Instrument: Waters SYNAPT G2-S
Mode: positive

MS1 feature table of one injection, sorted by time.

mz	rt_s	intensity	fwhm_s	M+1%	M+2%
817.666	745	6.7e2	84	-	-
204.124	745	4.3e2	84	-	-
245.137	745	4.2e2	44	-	-
318.124	745	3.9e2	128	-	-
520.820	745	3.8e2	71	-	-
656.791	745	2.6e2	36	-	-
393.297	745	2.6e2	20	-	-
646.760	745	2.1e2	28	-	-
391.157	745	1.8e2	59	-	-
333.095	748	1.2e3	188	-	-
136.113	748	6.9e2	228	-	-
175.132	748	5.7e2	59	-	-
185.113	748	4.5e2	56	-	-
149.108	748	4.4e2	204	-	-
505.167	748	3.3e2	147	-	-
480.839	748	2.8e2	36	-	-
159.093	748	2.8e2	92	-	-
421.316	748	2.5e2	60	-	-
305.098	748	2.3e2	23	-	-
640.815	748	2.2e2	31	-	-
184.112	748	1.7e2	43	-	-
123.092	753	1.7e3	239	-	-
166.098	753	7.6e2	48	-	-
831.678	753	7.2e2	84	-	-
750.783	753	5.2e2	87	-	-
165.103	753	3.9e2	247	-	-
182.191	753	3.7e2	36	-	-
386.843	753	3.6e2	48	-	-
189.051	753	3.2e2	31	-	-
400.220	753	3.1e2	48	-	-
156.082	753	1.7e2	36	-	-
216.128	757	4.2e2	44	-	-
285.204	757	4.1e2	44	-	-
133.077	757	3.5e2	44	-	-
415.154	757	3.3e2	16	-	-
152.107	757	2.2e2	44	-	-
125.108	761	1.9e3	212	-	-
122.097	761	1.2e3	235	-	-
150.103	761	9.5e2	115	-	-
483.179	761	8.0e2	24	-	-
